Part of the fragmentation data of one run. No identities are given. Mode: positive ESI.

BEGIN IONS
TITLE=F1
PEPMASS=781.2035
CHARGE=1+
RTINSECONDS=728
90.977 66
104.993 86
116.993 28
132.988 21
135.003 34
142.939 140
158.964 54
164.921 870
165.014 32
226.953 31
232.908 550
300.895 182
304.991 999
577.242 709
599.221 22
667.212 169
END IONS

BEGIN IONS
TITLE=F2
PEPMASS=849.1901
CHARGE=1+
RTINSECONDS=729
90.977 33
91.948 52
104.992 94
116.993 42
135.003 55
142.939 116
158.964 23
164.921 904
165.014 41
184.950 23
232.908 633
286.982 20
300.895 153
304.991 999
306.989 76
368.883 51
577.242 485
599.228 20
667.212 181
END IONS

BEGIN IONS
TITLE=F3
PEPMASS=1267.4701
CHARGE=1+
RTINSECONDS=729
104.993 89
142.939 201
164.921 791
232.909 89
284.872 174
304.991 999
306.851 411
354.093 59
577.246 254
616.945 58
653.415 57
END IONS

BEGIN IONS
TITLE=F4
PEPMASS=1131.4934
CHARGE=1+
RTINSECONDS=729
104.993 114
116.993 35
135.003 58
142.939 188
165.014 33
304.991 999
577.242 301
END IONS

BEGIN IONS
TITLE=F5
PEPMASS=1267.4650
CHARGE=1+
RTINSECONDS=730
104.993 56
135.003 61
138.918 53
142.939 80
164.921 664
165.012 54
232.908 104
284.870 165
295.312 56
304.991 999
306.852 342
313.311 50
326.880 69
577.241 280
719.165 104
787.156 77
END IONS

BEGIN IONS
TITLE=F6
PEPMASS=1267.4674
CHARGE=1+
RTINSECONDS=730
104.993 134
135.003 65
142.939 69
164.921 784
232.908 99
258.033 55
284.871 159
292.288 52
304.991 999
306.851 376
326.878 63
564.688 68
577.241 257
613.716 61
749.288 55
787.165 113
912.289 60
END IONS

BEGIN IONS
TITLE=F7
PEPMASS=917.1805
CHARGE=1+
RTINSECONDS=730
90.977 44
91.948 35
104.993 40
115.152 24
117.071 26
142.939 67
158.965 32
164.921 999
226.952 29
232.908 916
248.235 24
300.896 368
304.991 523
305.026 40
368.884 137
436.870 88
577.242 317
667.210 158
772.319 27
800.295 26
END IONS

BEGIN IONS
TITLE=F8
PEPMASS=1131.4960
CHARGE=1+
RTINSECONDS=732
104.993 102
116.993 37
135.003 60
142.939 155
165.014 27
304.991 999
577.242 332
END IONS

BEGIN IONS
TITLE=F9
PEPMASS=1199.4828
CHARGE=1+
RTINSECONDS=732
76.026 26
91.946 39
91.951 54
104.095 25
104.993 115
116.993 46
132.155 27
132.987 27
135.003 68
142.938 169
164.921 549
284.870 126
304.957 56
304.992 999
326.758 27
326.880 81
426.310 32
577.243 265
719.164 127
END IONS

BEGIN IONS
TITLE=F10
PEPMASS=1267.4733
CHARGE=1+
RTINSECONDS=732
104.993 70
135.003 72
142.939 159
164.920 872
232.909 136
252.919 57
284.870 185
304.992 999
306.851 477
318.996 62
442.856 62
577.241 265
714.503 65
750.767 66
END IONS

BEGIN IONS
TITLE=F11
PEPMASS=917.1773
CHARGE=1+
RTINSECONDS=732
90.977 42
91.116 27
91.946 51
91.952 61
104.992 53
132.988 35
142.939 97
158.964 50
164.921 999
226.952 35
232.908 856
232.932 43
300.896 486
304.991 566
316.235 26
368.883 164
436.870 79
577.243 316
667.212 154
END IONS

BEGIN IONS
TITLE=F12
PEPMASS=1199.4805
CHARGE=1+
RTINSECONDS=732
91.907 31
91.950 33
104.993 96
135.004 60
142.938 151
149.042 37
164.920 537
284.870 113
304.991 999
326.881 59
346.807 35
401.778 34
471.809 31
577.243 293
719.172 179
974.640 36
END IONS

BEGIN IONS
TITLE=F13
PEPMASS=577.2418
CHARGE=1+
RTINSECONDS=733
104.993 167
116.993 55
132.987 24
135.003 72
142.939 239
165.013 42
184.949 21
304.991 999
577.242 333
END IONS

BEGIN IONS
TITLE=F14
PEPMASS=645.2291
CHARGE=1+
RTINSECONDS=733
104.993 115
116.993 37
132.987 21
135.003 54
142.939 190
164.921 164
165.013 33
304.991 999
577.242 699
END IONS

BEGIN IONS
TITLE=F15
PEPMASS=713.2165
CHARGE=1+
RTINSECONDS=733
104.993 133
116.992 43
135.003 76
142.939 199
164.921 551
165.014 43
184.949 22
232.908 306
304.991 999
577.242 554
667.210 50
END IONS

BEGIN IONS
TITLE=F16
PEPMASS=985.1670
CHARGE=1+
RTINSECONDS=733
86.087 42
135.004 55
142.939 72
164.921 999
232.908 902
300.895 405
304.991 425
347.736 50
368.883 197
382.215 49
436.869 113
449.337 46
577.239 275
667.209 193
END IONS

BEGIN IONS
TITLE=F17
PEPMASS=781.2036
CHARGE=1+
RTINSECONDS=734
90.977 62
104.993 111
116.993 34
132.988 23
135.003 50
142.939 184
158.964 48
164.921 880
184.950 27
226.952 32
232.908 577
300.895 173
304.991 999
577.242 706
599.226 24
667.212 183
END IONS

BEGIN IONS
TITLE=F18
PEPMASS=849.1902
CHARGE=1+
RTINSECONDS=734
90.977 37
91.950 44
104.993 70
132.988 26
135.003 49
142.939 167
158.965 31
164.921 999
165.014 39
184.950 28
226.951 24
232.908 627
300.895 163
304.991 983
306.988 40
368.880 60
457.290 20
577.242 591
667.212 205
END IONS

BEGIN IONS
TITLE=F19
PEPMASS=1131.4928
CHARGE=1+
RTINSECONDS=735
104.993 110
116.993 30
132.987 21
135.003 59
142.939 130
304.991 999
577.242 287
END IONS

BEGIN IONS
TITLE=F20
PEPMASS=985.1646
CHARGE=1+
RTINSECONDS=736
76.876 36
90.881 31
90.977 52
104.993 61
124.036 34
142.940 52
164.921 999
232.908 957
300.895 520
304.992 444
324.240 36
345.923 37
368.883 244
436.869 118
577.243 238
667.210 148
713.215 50
758.161 42
915.799 52
966.413 42
END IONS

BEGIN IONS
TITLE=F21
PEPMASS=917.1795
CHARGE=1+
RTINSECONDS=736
90.978 58
91.946 42
104.993 64
132.987 24
135.003 28
142.939 68
158.965 26
164.921 999
226.953 41
232.234 25
232.908 881
300.896 439
300.928 30
304.991 507
305.025 27
368.884 183
414.784 22
436.873 53
457.290 25
577.240 334
645.235 23
666.229 22
667.212 158
713.220 32
735.212 27
END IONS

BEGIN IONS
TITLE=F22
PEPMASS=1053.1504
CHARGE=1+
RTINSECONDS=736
90.977 77
97.888 49
151.904 47
158.964 52
164.920 911
226.952 110
232.908 999
300.895 593
304.992 313
368.883 188
411.109 52
436.871 233
504.859 74
562.217 55
577.241 168
667.211 115
1009.424 63
END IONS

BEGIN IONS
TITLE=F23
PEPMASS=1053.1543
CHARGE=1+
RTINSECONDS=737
76.094 45
90.977 71
91.948 100
135.003 49
158.965 56
164.921 874
185.138 57
189.871 52
226.953 98
232.908 999
232.931 53
293.043 58
300.896 620
304.991 292
314.693 53
345.909 49
368.882 220
436.869 135
577.240 178
667.210 118
END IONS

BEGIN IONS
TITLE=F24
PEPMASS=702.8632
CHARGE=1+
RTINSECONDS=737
90.977 385
158.964 489
226.952 999
294.938 70
304.991 67
362.927 149
430.914 46
577.241 33
END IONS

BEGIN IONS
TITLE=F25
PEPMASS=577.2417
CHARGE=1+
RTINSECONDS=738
104.993 159
116.993 52
132.987 22
135.003 64
142.939 224
165.014 43
304.991 999
577.242 354
END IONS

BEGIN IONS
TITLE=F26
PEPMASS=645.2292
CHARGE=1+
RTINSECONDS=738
104.993 117
116.993 44
132.987 21
135.003 52
142.939 177
164.921 163
165.014 32
304.991 999
577.242 688
END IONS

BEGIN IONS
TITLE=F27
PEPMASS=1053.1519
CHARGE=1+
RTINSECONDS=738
90.977 66
137.872 63
149.088 68
164.921 983
202.048 55
202.132 72
207.971 61
217.041 71
226.951 115
232.908 999
258.969 62
300.895 591
304.991 317
368.884 295
436.871 221
577.242 283
744.405 78
END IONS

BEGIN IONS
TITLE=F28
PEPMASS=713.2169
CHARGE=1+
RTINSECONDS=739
104.993 128
116.993 36
135.003 54
142.939 212
164.921 515
165.013 39
232.908 310
304.991 999
577.242 522
667.211 66
END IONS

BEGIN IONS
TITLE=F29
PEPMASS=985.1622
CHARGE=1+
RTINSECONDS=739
75.023 47
90.977 81
135.003 50
142.938 54
149.052 52
164.921 999
187.065 52
226.952 65
232.908 940
242.265 55
300.896 462
304.991 522
328.826 67
368.883 144
436.870 95
577.242 326
620.701 53
667.211 134
691.542 57
END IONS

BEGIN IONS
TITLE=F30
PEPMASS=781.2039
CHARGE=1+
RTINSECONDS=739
90.977 77
91.950 34
104.993 86
116.993 39
132.988 23
135.003 39
142.939 141
158.964 47
164.921 829
165.014 22
184.949 24
226.952 41
232.908 564
300.895 165
304.991 999
577.242 667
645.236 25
667.211 149
END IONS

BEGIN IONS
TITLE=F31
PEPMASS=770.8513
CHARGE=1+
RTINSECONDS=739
90.977 331
91.950 24
158.964 505
226.952 999
294.939 56
304.991 24
362.927 176
430.914 78
END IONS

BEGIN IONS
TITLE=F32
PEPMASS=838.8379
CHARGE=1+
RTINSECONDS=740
90.977 285
158.964 480
226.952 999
294.939 44
362.926 225
430.915 149
END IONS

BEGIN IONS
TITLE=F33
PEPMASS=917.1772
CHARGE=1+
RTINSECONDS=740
90.977 78
91.949 96
104.993 60
142.938 44
158.965 50
164.921 999
226.954 36
231.136 33
232.908 830
281.724 36
300.895 468
304.991 480
306.759 44
367.028 40
368.883 139
436.867 86
570.963 45
577.240 286
599.212 39
627.874 41
642.124 39
649.241 42
667.211 161
686.626 40
780.941 40
790.723 44
811.678 41
END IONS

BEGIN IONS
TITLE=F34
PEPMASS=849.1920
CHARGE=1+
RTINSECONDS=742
77.881 33
87.978 42
104.993 117
135.004 49
142.939 125
164.921 999
196.787 36
226.951 49
232.908 552
300.896 123
304.056 51
304.991 784
565.826 50
577.241 534
667.212 222
END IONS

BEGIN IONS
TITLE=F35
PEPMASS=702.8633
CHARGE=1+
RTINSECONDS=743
90.977 391
158.964 509
226.952 999
294.939 46
362.927 185
430.914 47
END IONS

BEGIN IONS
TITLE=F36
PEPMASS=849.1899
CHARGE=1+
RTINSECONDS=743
91.951 84
104.993 70
116.992 49
142.939 95
158.964 83
164.921 999
206.864 47
232.908 753
259.222 48
300.895 186
304.991 925
527.173 56
577.243 572
667.209 168
774.905 52
END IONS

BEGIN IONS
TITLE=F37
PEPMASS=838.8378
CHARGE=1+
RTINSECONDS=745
90.977 318
91.950 23
158.964 419
226.952 999
294.939 38
362.926 214
430.913 163
END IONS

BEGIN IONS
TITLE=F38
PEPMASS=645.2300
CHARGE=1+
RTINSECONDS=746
104.993 116
116.993 46
135.003 57
142.939 157
164.921 187
165.013 23
304.992 999
577.242 751
END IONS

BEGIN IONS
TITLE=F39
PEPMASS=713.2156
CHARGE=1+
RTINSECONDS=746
104.993 120
116.993 65
135.003 70
142.939 217
164.920 530
232.907 321
304.991 999
309.992 33
572.324 37
577.243 626
614.709 39
END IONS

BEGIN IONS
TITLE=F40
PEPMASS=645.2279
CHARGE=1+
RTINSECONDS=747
91.950 63
104.993 102
116.993 42
132.988 21
135.003 54
142.939 206
164.921 174
169.805 21
184.949 25
304.991 999
577.242 680
END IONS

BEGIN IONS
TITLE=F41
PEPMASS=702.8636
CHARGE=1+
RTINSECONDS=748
90.977 399
158.964 494
226.952 999
294.939 44
362.926 167
430.913 42
END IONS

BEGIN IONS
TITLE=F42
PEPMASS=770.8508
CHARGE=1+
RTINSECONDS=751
90.977 390
158.964 505
226.952 999
294.939 36
362.926 205
430.914 89
END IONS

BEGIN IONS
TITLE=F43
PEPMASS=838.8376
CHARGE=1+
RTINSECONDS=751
90.977 307
91.950 21
158.964 496
226.952 999
294.939 29
362.926 203
430.914 172
END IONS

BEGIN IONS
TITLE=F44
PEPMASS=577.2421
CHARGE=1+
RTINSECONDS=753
87.978 58
104.993 154
116.993 48
132.987 21
135.003 46
142.939 236
165.014 46
220.952 39
223.953 26
304.991 999
577.244 327
END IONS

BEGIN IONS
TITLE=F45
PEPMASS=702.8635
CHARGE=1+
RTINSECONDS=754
90.977 384
158.964 498
226.952 999
294.939 42
362.926 162
430.913 37
END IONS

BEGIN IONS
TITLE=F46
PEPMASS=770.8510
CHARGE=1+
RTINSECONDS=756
90.977 340
158.964 471
226.952 999
294.939 36
362.926 190
430.913 89
END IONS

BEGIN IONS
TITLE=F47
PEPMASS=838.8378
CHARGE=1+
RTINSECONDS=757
90.977 343
91.950 20
158.964 476
226.952 999
294.939 39
362.926 237
430.914 155
END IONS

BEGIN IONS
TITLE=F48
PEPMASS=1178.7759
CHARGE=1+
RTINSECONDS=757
90.977 259
91.950 54
158.964 376
226.929 49
226.952 999
226.972 70
362.926 161
430.913 112
498.899 69
566.888 60
956.535 40
END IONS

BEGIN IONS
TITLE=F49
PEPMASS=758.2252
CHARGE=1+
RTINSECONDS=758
91.058 293
149.045 330
167.042 50
167.055 393
221.084 150
225.043 306
239.095 217
281.051 202
285.010 179
299.062 999
324.986 50
335.036 32
341.018 68
344.976 234
355.070 166
359.029 443
415.036 193
429.087 98
503.109 40
END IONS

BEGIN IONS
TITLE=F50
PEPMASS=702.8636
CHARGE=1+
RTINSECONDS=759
90.977 405
158.964 542
226.952 999
294.939 51
362.926 186
430.915 44
END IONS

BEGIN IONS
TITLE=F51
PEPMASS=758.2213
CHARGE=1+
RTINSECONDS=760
91.058 250
91.950 65
114.073 30
149.045 252
165.190 26
167.055 290
221.085 93
225.043 241
239.095 180
248.040 30
268.976 25
281.050 251
283.031 46
285.011 124
299.062 999
324.985 38
341.018 40
343.001 26
344.977 145
355.069 186
359.028 327
415.037 136
429.090 104
503.105 64
543.395 28
548.080 31
557.311 38
644.592 34
END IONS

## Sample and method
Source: Stachytarpheta cayennensis
MS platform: Q Exactive
Material: plant
Extract: methanol-water (4:1)
Method: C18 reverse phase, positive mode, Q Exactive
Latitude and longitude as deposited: 21.64 N, 158.07 W
Data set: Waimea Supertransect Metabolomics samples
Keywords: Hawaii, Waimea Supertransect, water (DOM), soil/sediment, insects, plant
